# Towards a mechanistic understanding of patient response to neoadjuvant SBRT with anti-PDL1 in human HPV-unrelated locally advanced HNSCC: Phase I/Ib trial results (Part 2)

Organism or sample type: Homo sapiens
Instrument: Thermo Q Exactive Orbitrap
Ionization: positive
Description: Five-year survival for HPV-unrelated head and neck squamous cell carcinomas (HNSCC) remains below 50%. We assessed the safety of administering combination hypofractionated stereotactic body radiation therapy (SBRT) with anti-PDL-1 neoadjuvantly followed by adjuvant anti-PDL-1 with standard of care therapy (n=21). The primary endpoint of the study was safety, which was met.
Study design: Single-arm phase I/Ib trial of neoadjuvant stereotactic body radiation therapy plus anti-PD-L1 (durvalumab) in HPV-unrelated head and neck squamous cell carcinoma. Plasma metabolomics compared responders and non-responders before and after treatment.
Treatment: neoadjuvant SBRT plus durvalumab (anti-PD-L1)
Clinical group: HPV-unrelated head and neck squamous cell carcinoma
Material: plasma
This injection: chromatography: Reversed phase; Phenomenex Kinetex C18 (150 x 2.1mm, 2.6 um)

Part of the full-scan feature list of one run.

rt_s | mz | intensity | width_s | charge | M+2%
42 | 472.994 | 2.1e5 | 3 | - | -
42 | 258.109 | 2.0e5 | 2 | - | -
42 | 135.003 | 1.8e5 | 1 | - | -
42 | 84.057 | 1.7e5 | 1 | - | -
42 | 246.169 | 1.5e5 | 4 | - | -
42 | 399.068 | 1.4e5 | 1 | - | -
42 | 201.087 | 1.2e5 | 2 | - | -
42 | 203.103 | 1.2e5 | 19 | - | -
42 | 91.027 | 8.2e4 | 2 | - | -
42 | 403.967 | 2.9e5 | 5 | - | -
42 | 682.063 | 2.8e5 | 3 | - | -
42 | 371.997 | 2.7e5 | 2 | - | -
42 | 185.128 | 2.5e5 | 4 | - | -
42 | 151.035 | 2.1e5 | 4 | - | -
42 | 82.537 | 1.8e5 | 10 | - | -
42 | 138.906 | 1.7e5 | 2 | - | -
42 | 180.904 | 1.7e5 | 2 | - | -
42 | 220.118 | 1.7e5 | 3 | - | -
42 | 171.076 | 1.6e5 | 3 | - | -
42 | 339.037 | 1.6e5 | 6 | - | -
42 | 90.507 | 1.4e5 | 2 | - | -
42 | 175.511 | 1.4e5 | 6 | - | -
42 | 324.001 | 1.2e5 | 2 | - | -
42 | 418.998 | 9.3e4 | 2 | - | -
42 | 178.949 | 6.5e4 | 3 | - | -
43 | 279.055 | 1.2e5 | 2 | - | -
43 | 434.973 | 6.8e4 | 2 | - | -
43 | 683.079 | 6.2e4 | 3 | - | -
43 | 187.126 | 7.4e4 | 6 | - | -
43 | 208.039 | 5.8e4 | 1 | - | -
43 | 98.060 | 4.9e4 | 4 | - | -
43 | 75.080 | 6.7e4 | 6 | - | -
43 | 126.091 | 4.5e4 | 3 | - | -
43 | 75.044 | 4.2e4 | 6 | - | -
44 | 210.127 | 1.7e5 | 64 | - | -
44 | 353.026 | 1.6e5 | 5 | - | -
44 | 280.163 | 1.3e5 | 20 | - | -
44 | 916.235 | 8.0e4 | 5 | - | -
44 | 103.058 | 7.0e4 | 4 | - | -
44 | 205.086 | 5.8e4 | 12 | - | -
